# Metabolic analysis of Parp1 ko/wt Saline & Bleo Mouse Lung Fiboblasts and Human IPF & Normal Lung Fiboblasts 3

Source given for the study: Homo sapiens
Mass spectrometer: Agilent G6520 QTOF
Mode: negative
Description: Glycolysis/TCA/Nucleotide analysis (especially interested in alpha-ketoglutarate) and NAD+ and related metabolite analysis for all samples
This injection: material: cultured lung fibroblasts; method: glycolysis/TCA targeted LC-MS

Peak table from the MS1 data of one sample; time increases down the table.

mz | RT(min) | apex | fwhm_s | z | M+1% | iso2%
203.208 | 6.28 | 6.4e2 | 12 | - | - | -
794.556 | 6.28 | 5.8e2 | 11 | - | - | -
176.988 | 6.30 | 1.0e3 | 18 | - | - | -
271.090 | 6.30 | 8.0e2 | 16 | - | - | -
390.151 | 6.30 | 7.0e2 | 36 | - | - | -
347.008 | 6.30 | 6.6e2 | 30 | - | - | -
172.140 | 6.31 | 7.7e2 | 21 | - | - | -
103.054 | 6.31 | 5.7e2 | 21 | - | - | -
199.003 | 6.31 | 5.6e2 | 15 | - | - | -
174.988 | 6.33 | 7.2e2 | 22 | - | - | -
242.174 | 6.33 | 6.4e2 | 16 | - | - | -
274.051 | 6.36 | 8.0e2 | 40 | - | - | -
999.013 | 6.38 | 7.4e2 | 9 | - | - | -
225.078 | 6.38 | 5.8e2 | 20 | - | - | -
728.990 | 6.40 | 1.4e3 | 6 | - | - | -
149.045 | 6.40 | 1.3e3 | 23 | - | - | -
150.041 | 6.40 | 1.3e3 | 93 | - | - | -
222.028 | 6.40 | 9.3e2 | 14 | - | - | -
269.246 | 6.40 | 9.2e2 | 10 | - | - | -
177.043 | 6.40 | 6.3e2 | 13 | - | - | -
263.049 | 6.41 | 1.2e3 | 25 | - | - | -
318.060 | 6.41 | 1.0e3 | 23 | - | - | -
117.070 | 6.41 | 8.7e2 | 6 | - | - | -
417.073 | 6.41 | 7.0e2 | 30 | - | - | -
185.028 | 6.41 | 6.5e2 | 25 | - | - | -
316.065 | 6.41 | 5.8e2 | 9 | - | - | -
311.171 | 6.43 | 6.8e2 | 6 | - | - | -
387.019 | 6.45 | 6.3e2 | 25 | - | - | -
263.054 | 6.46 | 9.6e2 | 8 | - | - | -
1008.001 | 6.46 | 9.3e2 | 57 | - | - | -
246.074 | 6.46 | 7.3e2 | 30 | - | - | -
242.080 | 6.46 | 5.7e2 | 14 | - | - | -
482.175 | 6.48 | 1.1e3 | 18 | - | - | -
253.129 | 6.48 | 8.9e2 | 10 | - | - | -
357.931 | 6.48 | 8.2e2 | 12 | - | - | -
92.927 | 6.48 | 7.3e2 | 21 | - | - | -
235.182 | 6.50 | 8.2e2 | 7 | - | - | -
766.529 | 6.50 | 7.4e2 | 20 | - | - | -
174.991 | 6.50 | 6.4e2 | 17 | - | - | -
423.092 | 6.50 | 5.6e2 | 13 | - | - | -
206.002 | 6.50 | 5.6e2 | 23 | - | - | -
151.048 | 6.51 | 5.5e2 | 6 | - | - | -
379.084 | 6.53 | 6.7e2 | 45 | - | - | -
183.007 | 6.53 | 6.0e2 | 11 | - | - | -
208.933 | 6.55 | 8.7e2 | 34 | - | - | -
242.077 | 6.55 | 7.6e2 | 12 | - | - | -
213.963 | 6.55 | 6.0e2 | 42 | - | - | -
149.046 | 6.56 | 1.5e3 | 47 | - | - | -
179.057 | 6.56 | 1.1e3 | 18 | - | - | -
325.018 | 6.56 | 8.5e2 | 17 | - | - | -
318.063 | 6.58 | 8.0e2 | 12 | - | - | -
858.975 | 6.58 | 6.2e2 | 61 | - | - | -
603.958 | 6.60 | 8.0e2 | 48 | - | - | -
142.063 | 6.60 | 6.6e2 | 26 | - | - | -
388.816 | 6.63 | 5.7e2 | 7 | - | - | -
274.052 | 6.65 | 1.1e3 | 47 | - | - | -
780.026 | 6.65 | 1.0e3 | 100 | - | - | -
222.032 | 6.65 | 8.3e2 | 9 | - | - | -
390.821 | 6.65 | 5.8e2 | 14 | - | - | -
686.607 | 6.65 | 5.6e2 | 39 | - | - | -
299.002 | 6.66 | 8.4e2 | 23 | - | - | -
828.984 | 6.66 | 7.7e2 | 15 | - | - | -
265.148 | 6.66 | 5.8e2 | 44 | - | - | -
682.593 | 6.68 | 7.8e2 | 13 | - | - | -
249.976 | 6.68 | 6.1e2 | 6 | - | - | -
174.991 | 6.70 | 8.0e2 | 50 | - | - | -
271.085 | 6.70 | 7.4e2 | 27 | - | - | -
593.977 | 6.70 | 6.9e2 | 23 | - | - | -
969.000 | 6.70 | 6.3e2 | 28 | - | - | -
242.176 | 6.70 | 6.3e2 | 6 | - | - | -
248.042 | 6.71 | 1.3e3 | 55 | - | - | -
345.088 | 6.73 | 7.8e2 | 17 | - | - | -
263.055 | 6.76 | 1.0e3 | 10 | - | - | -
183.003 | 6.76 | 7.4e2 | 13 | - | - | -
481.963 | 6.76 | 6.9e2 | 110 | - | - | -
223.019 | 6.78 | 9.1e2 | 16 | - | - | -
151.047 | 6.78 | 7.5e2 | 17 | - | - | -
357.220 | 6.78 | 7.0e2 | 39 | - | - | -
208.936 | 6.78 | 6.7e2 | 6 | - | - | -
286.101 | 6.80 | 6.5e2 | 16 | - | - | -
142.020 | 6.80 | 5.6e2 | 28 | - | - | -
253.132 | 6.83 | 7.5e2 | 12 | - | - | -
179.054 | 6.85 | 8.4e2 | 7 | - | - | -
269.244 | 6.86 | 8.6e2 | 15 | - | - | -
150.934 | 6.86 | 7.8e2 | 43 | - | - | -
263.051 | 6.88 | 1.4e3 | 25 | - | - | -
298.997 | 6.88 | 7.8e2 | 12 | - | - | -
136.032 | 6.88 | 6.8e2 | 6 | - | - | -
289.107 | 6.90 | 7.0e2 | 10 | - | - | -
242.174 | 6.91 | 7.2e2 | 22 | - | - | -
262.058 | 6.91 | 7.0e2 | 13 | - | - | -
92.928 | 6.91 | 6.4e2 | 55 | - | - | -
417.074 | 6.91 | 6.1e2 | 13 | - | - | -
377.086 | 6.93 | 8.7e2 | 24 | - | - | -
757.977 | 6.93 | 7.0e2 | 93 | - | - | -
121.032 | 6.95 | 1.4e3 | 104 | - | - | -
1007.997 | 6.95 | 1.1e3 | 46 | - | - | -
271.089 | 6.95 | 6.2e2 | 21 | - | - | -
883.998 | 6.95 | 6.0e2 | 13 | - | - | -
748.522 | 6.95 | 5.7e2 | 41 | 1 | 75 | -
176.987 | 6.98 | 1.1e3 | 42 | - | - | -
179.056 | 6.98 | 7.0e2 | 25 | - | - | -
1034.991 | 6.98 | 6.0e2 | 40 | - | - | -
357.929 | 7.00 | 1.1e3 | 90 | - | - | -
129.088 | 7.00 | 1.0e3 | 29 | - | - | -
325.019 | 7.00 | 8.3e2 | 9 | - | - | -
185.151 | 7.00 | 7.2e2 | 17 | - | - | -
303.234 | 7.01 | 7.8e2 | 23 | - | - | -
208.071 | 7.03 | 1.3e3 | 110 | - | - | -
113.021 | 7.03 | 7.2e2 | 103 | - | - | -
152.931 | 7.03 | 6.4e2 | 14 | - | - | -
150.933 | 7.06 | 7.9e2 | 5 | - | - | -
170.041 | 7.06 | 5.5e2 | 19 | - | - | -
208.933 | 7.08 | 7.4e2 | 25 | - | - | -
858.967 | 7.08 | 5.6e2 | 23 | - | - | -
380.986 | 7.08 | 5.6e2 | 13 | - | - | -
211.064 | 7.10 | 6.3e2 | 15 | - | - | -
339.029 | 7.10 | 6.3e2 | 10 | - | - | -
269.242 | 7.10 | 6.2e2 | 5 | - | - | -
1046.004 | 7.13 | 1.0e3 | 49 | - | - | -
968.997 | 7.13 | 6.8e2 | 8 | - | - | -
387.017 | 7.13 | 6.6e2 | 13 | - | - | -
1010.021 | 7.13 | 6.0e2 | 82 | - | - | -
858.980 | 7.13 | 5.6e2 | 13 | - | - | -
183.006 | 7.15 | 9.3e2 | 9 | - | - | -
884.010 | 7.15 | 6.4e2 | 11 | - | - | -
279.231 | 7.15 | 6.1e2 | 20 | - | - | -
289.103 | 7.16 | 1.1e3 | 32 | - | - | -
269.248 | 7.16 | 7.8e2 | 8 | - | - | -
282.081 | 7.16 | 7.5e2 | 13 | - | - | -
882.997 | 7.16 | 6.5e2 | 20 | - | - | -
124.991 | 7.16 | 6.2e2 | 9 | - | - | -
417.072 | 7.16 | 5.9e2 | 25 | - | - | -
177.038 | 7.18 | 8.6e2 | 17 | - | - | -
136.033 | 7.18 | 8.3e2 | 17 | - | - | -
682.584 | 7.18 | 6.9e2 | 12 | - | - | -
248.042 | 7.20 | 1.4e3 | 55 | - | - | -
199.170 | 7.20 | 7.7e2 | 7 | - | - | -
174.057 | 7.20 | 6.3e2 | 22 | - | - | -
828.989 | 7.21 | 7.1e2 | 40 | - | - | -
347.009 | 7.21 | 6.9e2 | 20 | - | - | -
249.973 | 7.21 | 6.2e2 | 13 | - | - | -
305.247 | 7.21 | 5.9e2 | 23 | - | - | -
158.126 | 7.23 | 1.5e3 | 76 | - | - | -
271.085 | 7.23 | 8.9e2 | 25 | - | - | -
344.090 | 7.23 | 6.5e2 | 6 | - | - | -
227.993 | 7.23 | 6.2e2 | 8 | - | - | -
387.013 | 7.23 | 5.8e2 | 6 | - | - | -
151.044 | 7.25 | 9.1e2 | 19 | - | - | -
221.077 | 7.26 | 6.5e2 | 19 | - | - | -
388.822 | 7.26 | 5.5e2 | 31 | - | - | -
709.941 | 7.28 | 6.1e2 | 71 | - | - | -
324.105 | 7.30 | 5.5e2 | 8 | - | - | -
199.006 | 7.31 | 7.8e2 | 70 | - | - | -
766.531 | 7.31 | 7.3e2 | 80 | - | - | -
339.031 | 7.31 | 6.0e2 | 6 | - | - | -
1008.005 | 7.33 | 1.0e3 | 8 | - | - | -
183.002 | 7.33 | 9.6e2 | 26 | - | - | -
882.019 | 7.33 | 5.8e2 | 24 | - | - | -
176.990 | 7.35 | 8.9e2 | 8 | - | - | -
177.042 | 7.35 | 7.7e2 | 10 | - | - | -
227.998 | 7.35 | 6.2e2 | 14 | - | - | -
151.040 | 7.36 | 1.1e3 | 11 | - | - | -
357.219 | 7.36 | 8.9e2 | 30 | - | - | -
171.017 | 7.36 | 8.1e2 | 19 | - | - | -
229.135 | 7.36 | 7.0e2 | 15 | - | - | -
130.993 | 7.36 | 6.0e2 | 17 | - | - | -
249.972 | 7.38 | 6.7e2 | 17 | - | - | -
685.600 | 7.38 | 6.0e2 | 7 | - | - | -
211.069 | 7.40 | 6.9e2 | 8 | - | - | -
116.971 | 7.41 | 1.3e3 | 122 | - | - | -
199.169 | 7.41 | 7.5e2 | 6 | - | - | -
262.060 | 7.41 | 7.2e2 | 39 | - | - | -
483.170 | 7.41 | 6.5e2 | 39 | - | - | -
279.231 | 7.41 | 6.3e2 | 9 | - | - | -
113.023 | 7.41 | 6.3e2 | 8 | - | - | -
469.942 | 7.41 | 5.7e2 | 42 | - | - | -
171.101 | 7.43 | 9.4e2 | 9 | - | - | -
136.032 | 7.43 | 8.5e2 | 39 | - | - | -
269.247 | 7.46 | 9.1e2 | 12 | - | - | -
293.178 | 7.46 | 6.9e2 | 19 | - | - | -
138.020 | 7.46 | 5.5e2 | 13 | - | - | -
387.012 | 7.46 | 5.5e2 | 15 | - | - | -
978.976 | 7.48 | 1.1e3 | 119 | - | - | -
1007.997 | 7.48 | 1.1e3 | 27 | - | - | -
303.231 | 7.48 | 7.7e2 | 40 | - | - | -
429.009 | 7.48 | 5.8e2 | 23 | - | - | -
279.227 | 7.48 | 5.7e2 | 6 | - | - | -
151.045 | 7.50 | 1.2e3 | 19 | - | - | -
305.016 | 7.50 | 1.1e3 | 5 | - | - | -
935.957 | 7.50 | 6.1e2 | 12 | - | - | -
325.021 | 7.50 | 5.7e2 | 12 | - | - | -
1005.009 | 7.50 | 5.7e2 | 41 | - | - | -
211.064 | 7.51 | 8.4e2 | 23 | - | - | -
235.179 | 7.55 | 1.3e3 | 67 | - | - | -
293.175 | 7.55 | 7.1e2 | 32 | - | - | -
417.071 | 7.56 | 6.2e2 | 42 | - | - | -
325.015 | 7.56 | 5.7e2 | 16 | - | - | -
693.969 | 7.58 | 1.1e3 | 85 | - | - | -
305.022 | 7.58 | 8.2e2 | 9 | - | - | -
